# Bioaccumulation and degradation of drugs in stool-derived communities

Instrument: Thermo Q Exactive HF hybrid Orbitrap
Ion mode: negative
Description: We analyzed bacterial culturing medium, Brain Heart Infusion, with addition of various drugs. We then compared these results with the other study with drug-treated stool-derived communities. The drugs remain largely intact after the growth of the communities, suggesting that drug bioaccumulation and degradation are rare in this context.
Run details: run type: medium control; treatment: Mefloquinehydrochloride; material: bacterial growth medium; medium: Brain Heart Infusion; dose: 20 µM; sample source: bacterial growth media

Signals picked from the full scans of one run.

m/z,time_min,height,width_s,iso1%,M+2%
472.241,2.71,1.5e5,2,-,-
334.108,2.71,1.4e5,3,-,-
295.094,2.72,1.2e6,2,-,-
369.043,2.72,1.2e6,2,-,-
288.120,2.72,7.0e5,3,-,-
121.029,2.72,3.1e5,18,-,-
217.083,2.72,1.6e5,3,-,-
385.137,2.73,6.8e5,3,-,-
569.294,2.73,4.3e5,3,36,-
607.214,2.73,4.3e5,2,-,-
366.131,2.73,3.1e5,3,-,-
263.107,2.73,2.8e5,2,-,-
233.155,2.73,1.5e5,8,-,-
489.203,2.73,1.1e6,3,-,-
811.422,2.73,9.4e5,2,36,-
163.024,2.73,6.9e5,3,-,-
866.392,2.73,3.9e5,3,-,-
456.210,2.73,3.4e5,3,-,-
660.312,2.73,3.3e5,3,-,-
470.189,2.73,2.7e5,4,-,-
330.094,2.73,2.7e5,2,-,-
321.049,2.73,2.1e5,4,-,-
557.222,2.73,2.1e5,2,-,-
357.178,2.73,1.7e5,4,-,-
420.199,2.73,1.5e5,4,-,-
494.200,2.73,1.4e5,2,-,-
543.279,2.74,1.2e6,2,-,-
422.178,2.74,5.6e5,2,-,-
371.121,2.74,4.5e5,3,-,-
188.056,2.74,3.7e5,2,-,-
336.121,2.74,3.5e5,4,-,-
514.252,2.74,2.8e5,3,-,-
352.064,2.74,2.4e5,2,-,-
355.162,2.74,2.0e5,2,-,-
499.253,2.74,2.0e5,6,-,-
167.044,2.74,1.8e5,1,-,-
295.006,2.74,1.7e5,2,-,-
413.070,2.75,1.4e6,2,14,-
308.125,2.75,8.5e5,2,-,-
317.098,2.75,6.5e5,3,-,-
560.258,2.75,6.1e5,3,21,-
374.119,2.75,5.0e5,2,-,-
241.131,2.75,4.0e5,2,-,-
160.061,2.75,3.2e5,9,-,-
359.194,2.75,3.1e5,5,-,-
476.215,2.75,3.0e5,2,-,-
361.173,2.75,2.9e5,3,-,-
478.192,2.75,2.6e5,3,-,-
625.332,2.75,2.5e5,2,-,-
323.121,2.75,2.4e5,2,-,-
360.051,2.75,2.1e5,2,-,-
296.102,2.75,2.1e5,2,-,-
530.246,2.75,2.0e5,4,-,-
314.136,2.75,1.9e5,2,-,-
213.088,2.75,1.9e5,4,-,-
526.252,2.75,1.6e5,2,-,-
460.169,2.75,1.6e5,3,-,-
264.073,2.75,1.5e5,8,-,-
386.059,2.75,1.5e5,2,-,-
305.018,2.75,1.4e5,2,-,-
345.093,2.75,1.4e5,3,-,-
262.087,2.75,1.4e5,2,-,-
216.099,2.75,3.0e5,4,-,-
324.120,2.75,2.5e5,2,-,-
566.751,2.75,2.4e5,2,35,-
351.141,2.75,2.3e5,3,-,-
275.125,2.75,2.0e5,8,-,-
541.263,2.75,2.0e5,2,-,-
422.070,2.75,1.8e5,2,-,-
261.100,2.75,1.8e5,2,-,-
197.012,2.75,1.7e5,2,-,-
209.066,2.76,1.1e6,3,8,-
210.088,2.76,1.1e6,3,-,-
685.319,2.76,8.3e5,3,70,-
746.357,2.76,5.3e5,3,37,-
341.109,2.76,4.9e5,2,-,-
357.251,2.76,3.6e5,4,-,-
657.323,2.76,2.6e5,2,-,-
455.102,2.76,2.2e5,2,-,-
343.235,2.76,1.8e5,2,-,-
355.235,2.76,1.7e5,3,-,-
404.105,2.76,1.5e5,2,-,-
210.991,2.77,1.5e6,2,-,-
284.137,2.77,1.2e6,2,-,-
270.121,2.77,5.3e5,2,-,-
251.079,2.77,4.8e5,2,-,-
430.194,2.77,4.0e5,5,-,-
506.273,2.77,3.7e5,2,-,-
444.210,2.77,3.3e5,3,-,-
366.215,2.77,2.7e5,2,-,-
420.236,2.77,2.6e5,3,-,-
307.115,2.77,2.5e5,2,-,-
716.348,2.77,2.4e5,3,-,-
583.201,2.77,2.1e5,2,-,-
506.155,2.77,1.5e5,2,-,-
473.153,2.77,1.5e5,2,-,-
476.237,2.77,1.4e5,2,-,-
224.023,2.78,7.9e5,3,-,-
166.034,2.78,4.3e5,3,-,-
171.077,2.78,3.8e5,3,-,-
385.257,2.78,3.2e5,2,-,-
224.077,2.78,2.7e5,3,-,-
645.311,2.78,2.3e5,3,-,-
452.179,2.78,2.3e5,2,-,-
190.928,2.78,1.5e5,6,-,-
459.172,2.78,1.3e5,2,-,-
338.184,2.78,5.6e5,3,-,-
320.173,2.78,5.1e5,3,-,-
572.115,2.78,4.5e5,3,-,-
500.237,2.78,3.6e5,3,-,-
691.236,2.78,2.8e5,2,-,-
128.959,2.78,1.9e5,6,-,-
559.204,2.78,1.6e5,2,-,-
201.088,2.79,1.4e6,2,-,-
517.214,2.79,1.3e6,3,22,-
229.083,2.79,1.1e6,2,9,-
387.189,2.79,9.6e5,3,-,-
504.148,2.79,9.5e5,4,24,-
428.215,2.79,6.0e5,3,-,-
263.071,2.79,4.6e5,3,-,-
407.168,2.79,4.1e5,7,-,-
264.109,2.79,2.3e5,4,-,-
444.174,2.79,1.7e5,2,-,-
343.162,2.79,1.7e5,4,-,-
431.179,2.80,6.5e5,4,-,-
188.104,2.80,5.9e5,2,-,-
513.232,2.80,3.8e5,2,-,-
362.144,2.80,3.1e5,2,-,-
287.136,2.80,3.1e5,4,-,-
327.167,2.80,2.8e5,2,-,-
406.183,2.80,2.8e5,4,-,-
315.168,2.80,2.7e5,2,-,-
353.183,2.80,2.6e5,2,-,-
180.077,2.80,2.3e5,2,-,-
435.237,2.80,2.0e5,2,-,-
339.087,2.80,1.7e5,3,-,-
231.061,2.80,1.7e5,3,-,-
273.121,2.80,1.6e5,1,-,-
571.274,2.80,1.4e5,3,-,-
74.024,2.80,1.4e6,2,-,-
499.253,2.80,1.4e6,2,20,-
292.167,2.80,1.3e6,2,17,-
373.173,2.80,1.3e6,3,22,-
392.114,2.80,1.2e6,2,-,-
253.131,2.80,1.1e6,2,-,-
290.136,2.80,9.1e5,2,-,-
72.008,2.80,6.6e5,2,-,-
180.981,2.80,4.3e5,3,-,-
549.088,2.80,3.6e5,2,-,-
369.043,2.80,3.2e5,2,-,-
445.194,2.80,3.2e5,3,-,-
325.053,2.80,3.1e5,2,-,-
211.001,2.80,2.6e5,2,-,-
278.124,2.80,2.6e5,5,-,-
210.007,2.80,2.4e5,2,-,-
105.031,2.80,1.8e5,2,-,-
303.083,2.80,1.7e5,7,-,-
546.242,2.80,1.7e5,2,-,-
486.294,2.80,1.4e5,4,-,-
262.094,2.80,1.4e5,3,-,-
403.149,2.81,1.3e6,2,-,-
546.735,2.81,7.6e5,2,-,-
389.168,2.81,7.4e5,4,-,-
429.199,2.81,6.7e5,2,-,-
191.033,2.81,6.0e5,4,-,-
238.987,2.81,5.3e5,3,-,-
604.248,2.81,4.6e5,3,-,-
191.003,2.81,3.6e5,3,-,-
365.157,2.81,3.3e5,2,-,-
295.094,2.81,3.0e5,2,-,-
287.192,2.81,2.8e5,5,-,-
71.013,2.81,2.2e5,4,-,-
474.221,2.81,2.0e5,5,-,-
330.095,2.81,1.8e5,2,-,-
147.042,2.82,1.3e6,2,-,-
195.992,2.82,9.4e5,2,-,-
87.008,2.82,8.7e5,9,-,-
129.019,2.82,7.5e5,4,-,-
246.110,2.82,6.9e5,4,-,-
88.987,2.82,5.7e5,3,-,-
586.285,2.82,5.6e5,2,-,-
279.018,2.82,5.5e5,2,-,-
297.086,2.82,5.2e5,2,-,-
111.019,2.82,4.9e5,4,-,-
146.542,2.82,4.8e5,2,-,-
345.050,2.82,4.6e5,2,-,-
399.054,2.82,4.2e5,2,-,-
502.216,2.82,4.1e5,2,-,-
629.309,2.82,4.0e5,2,-,-
262.057,2.82,3.7e5,2,-,-
95.024,2.82,3.5e5,2,-,-
132.042,2.82,3.4e5,2,-,-
419.131,2.82,3.1e5,3,-,-
94.994,2.82,2.8e5,4,-,-
261.073,2.82,2.2e5,4,-,-
387.237,2.82,1.9e5,5,-,-
280.104,2.82,1.3e6,4,13,-
220.082,2.82,1.2e6,2,-,-
138.984,2.82,1.2e6,2,-,-
183.970,2.82,1.0e6,2,-,-
374.168,2.82,8.5e5,2,-,-
293.099,2.82,7.6e5,2,-,-
315.081,2.82,7.4e5,2,-,-
201.981,2.82,6.6e5,2,-,-
253.014,2.82,5.1e5,2,-,-
393.994,2.82,4.7e5,2,-,-
383.114,2.82,3.8e5,2,-,-
303.963,2.82,3.0e5,2,-,-
529.264,2.82,1.7e5,2,-,-
207.051,2.82,1.7e5,8,-,-
115.039,2.82,1.3e5,13,-,-
417.163,2.83,9.5e5,2,-,-
193.035,2.83,6.6e5,4,-,-
345.142,2.83,4.7e5,5,-,-
85.028,2.83,4.7e5,6,-,-
443.081,2.83,4.3e5,2,-,-
182.996,2.83,4.0e5,3,-,-
676.307,2.83,3.4e5,2,-,-
198.991,2.83,2.8e5,2,-,-
357.226,2.83,2.6e5,4,-,-
199.072,2.83,2.6e5,3,-,-
260.039,2.83,2.2e5,2,-,-
286.974,2.83,1.9e5,2,-,-
261.109,2.83,1.3e5,7,-,-
174.088,2.84,1.4e6,2,-,-
343.210,2.84,9.9e5,2,-,-
202.083,2.84,8.3e5,2,-,-
456.210,2.84,7.5e5,2,-,-
337.125,2.84,3.6e5,3,-,-
289.067,2.84,3.4e5,2,-,-
416.179,2.84,2.5e5,3,-,-
368.194,2.84,2.4e5,5,-,-
363.105,2.84,1.9e5,4,-,-
318.131,2.84,1.3e6,4,-,-
393.152,2.84,7.5e5,4,-,-
308.099,2.84,6.0e5,3,-,-
329.220,2.84,4.4e5,5,-,-
324.168,2.84,3.7e5,3,-,-
190.035,2.84,2.9e5,2,-,-
319.115,2.84,2.0e5,2,-,-
117.074,2.84,1.9e5,2,-,-
423.153,2.84,1.8e5,4,-,-
523.325,2.85,1.1e6,2,26,-
171.006,2.85,7.2e5,2,-,-
235.076,2.85,5.2e5,2,-,-
293.049,2.85,5.0e5,3,-,-
215.033,2.85,2.8e5,2,-,-
98.024,2.85,2.4e5,8,-,-
343.235,2.85,2.3e5,2,-,-
415.184,2.85,1.9e5,3,-,-
711.406,2.85,1.7e5,2,-,-
210.991,2.86,1.4e6,2,-,-
315.204,2.86,9.1e5,3,-,-
346.056,2.86,7.5e5,3,-,-
276.120,2.86,6.2e5,4,-,-
559.200,2.86,5.3e5,2,-,-
511.097,2.86,4.8e5,1,-,-
701.275,2.86,4.3e5,1,-,-
537.168,2.86,3.0e5,2,-,-
122.072,2.86,2.8e5,3,-,-
499.180,2.86,2.4e5,2,-,-
504.232,2.86,2.2e5,2,-,-
577.193,2.86,1.5e5,2,-,-
341.109,2.87,1.5e6,3,-,-
589.210,2.87,1.2e6,2,-,-
547.227,2.87,1.0e6,3,42,-
545.184,2.87,9.5e5,2,-,-
729.232,2.87,7.8e5,2,-,-
459.045,2.87,5.1e5,2,-,-
96.778,2.87,4.5e5,2,-,-
385.173,2.87,4.3e5,2,-,-
415.232,2.87,4.2e5,3,25,-
379.083,2.87,3.4e5,2,-,-
601.212,2.87,3.3e5,2,-,-
473.163,2.87,3.1e5,2,-,-
600.299,2.87,2.9e5,2,-,-
533.136,2.87,2.5e5,2,-,-
532.189,2.87,1.7e5,2,-,-
367.136,2.87,1.7e5,2,-,-
441.035,2.87,1.4e5,2,-,-
218.030,2.87,1.4e5,2,-,-
558.216,2.87,1.0e6,2,-,-
431.104,2.87,1.0e6,3,17,-
377.086,2.87,9.9e5,2,-,-
354.178,2.87,9.1e5,3,13,-
228.064,2.87,6.5e5,3,-,-
722.302,2.87,6.4e5,3,44,-
250.093,2.87,5.4e5,5,-,-
598.285,2.87,4.2e5,2,-,-
167.997,2.87,4.1e5,2,-,-
401.168,2.87,3.9e5,3,-,-
373.192,2.87,3.8e5,2,-,-
414.200,2.87,3.7e5,2,-,-
96.780,2.87,3.2e5,2,-,-
166.965,2.87,3.0e5,5,-,-
173.926,2.87,2.9e5,3,-,-
320.147,2.87,2.2e5,2,-,-
373.221,2.87,2.1e5,3,-,-
416.251,2.87,2.1e5,3,-,-
358.173,2.87,2.0e5,3,-,-
166.062,2.87,1.9e5,2,-,-
665.145,2.87,1.8e5,2,-,-
304.145,2.87,1.7e5,2,-,-
475.131,2.87,1.7e5,2,-,-
403.184,2.88,1.4e6,6,16,-
433.194,2.88,9.9e5,2,-,-
304.115,2.88,6.3e5,2,-,-
518.173,2.88,4.8e5,2,-,-
419.179,2.88,4.7e5,2,-,-
587.268,2.88,3.5e5,2,-,-
447.174,2.88,3.3e5,2,-,-
276.139,2.88,3.2e5,2,-,-
168.042,2.88,2.8e5,3,-,-
396.189,2.88,2.3e5,3,-,-
544.191,2.88,2.1e5,2,-,-
487.216,2.88,2.1e5,3,-,-
422.179,2.88,1.9e5,3,-,-
557.258,2.88,1.8e5,2,-,-
375.152,2.88,1.7e5,4,-,-
663.285,2.88,1.4e5,2,-,-
323.029,2.89,8.8e5,2,-,-
178.072,2.89,5.0e5,2,-,-
329.147,2.89,4.2e5,2,-,-
460.205,2.89,4.1e5,7,-,-
544.226,2.89,3.9e5,2,-,-
206.067,2.89,2.6e5,2,-,-
343.162,2.89,2.5e5,3,-,-
348.141,2.89,2.2e5,3,-,-
547.288,2.89,2.0e5,2,-,-
420.235,2.89,1.5e5,3,-,-
453.210,2.89,1.4e5,3,-,-
580.251,2.89,1.3e5,2,-,-
253.131,2.89,7.1e5,2,-,-
473.091,2.89,7.1e5,2,-,-
246.109,2.89,6.0e5,2,-,-
677.339,2.89,3.7e5,2,-,-
405.071,2.89,2.8e5,2,-,-
218.067,2.89,2.4e5,4,-,-
115.003,2.90,9.7e5,2,-,-
161.056,2.90,9.2e5,3,-,-
114.019,2.90,5.7e5,2,-,-
537.063,2.90,4.6e5,2,-,-
133.027,2.90,3.9e5,2,-,-
336.168,2.90,1.9e5,2,-,-
400.232,2.90,1.7e5,3,-,-
329.194,2.90,1.5e5,3,-,-
132.457,2.90,1.4e5,3,-,-
185.056,2.91,4.5e5,2,-,-
371.157,2.91,4.2e5,3,-,-
373.066,2.91,3.7e5,2,-,-
301.044,2.91,3.1e5,2,-,-
370.150,2.91,2.2e5,2,-,-
543.243,2.91,1.8e5,2,-,-
611.137,2.91,1.6e5,2,-,-
443.191,2.91,1.5e5,3,-,-
322.045,2.91,1.5e6,2,-,-
483.294,2.91,1.3e6,2,-,-
196.950,2.91,1.2e6,2,-,-
342.144,2.91,9.2e5,2,-,-
202.083,2.91,7.3e5,3,-,-
443.632,2.91,6.4e5,3,-,-
294.928,2.91,5.8e5,2,-,-
158.925,2.91,5.8e5,2,-,-
178.940,2.91,5.3e5,2,-,-
420.022,2.91,5.3e5,2,-,-
257.125,2.91,5.2e5,3,-,-
308.162,2.91,5.2e5,2,-,-
581.271,2.91,4.9e5,2,-,-
257.114,2.91,4.2e5,2,-,-
264.146,2.91,4.0e5,2,-,-
164.956,2.91,3.9e5,3,-,-
488.877,2.91,3.9e5,2,-,-
559.237,2.91,3.8e5,4,-,-
355.103,2.91,3.7e5,1,-,-
331.055,2.91,3.3e5,2,-,-
216.928,2.91,3.2e5,3,-,-
301.188,2.91,3.0e5,5,-,-
236.023,2.91,2.6e5,2,-,-
112.936,2.91,2.1e5,2,-,-
176.020,2.91,2.0e5,2,-,-
406.075,2.91,2.0e5,2,-,-
259.034,2.91,1.9e5,2,-,-
401.216,2.91,1.9e5,5,-,-
300.060,2.91,1.6e5,2,-,-
80.962,2.91,1.3e5,2,-,-
303.131,2.92,8.5e5,3,-,-
204.014,2.92,3.1e5,2,-,-
178.884,2.92,3.1e5,2,-,-
376.136,2.92,3.0e5,3,-,-
412.113,2.92,3.0e5,2,-,-
272.089,2.92,2.9e5,2,-,-
191.006,2.92,2.9e5,5,-,-
314.906,2.92,2.7e5,2,-,-
251.115,2.92,2.7e5,3,-,-
97.237,2.92,2.6e5,2,-,-
543.690,2.92,2.4e5,4,-,-
96.701,2.92,2.4e5,2,-,-
332.110,2.92,2.3e5,2,-,-
364.065,2.92,1.9e5,3,-,-
412.882,2.92,1.8e5,2,-,-
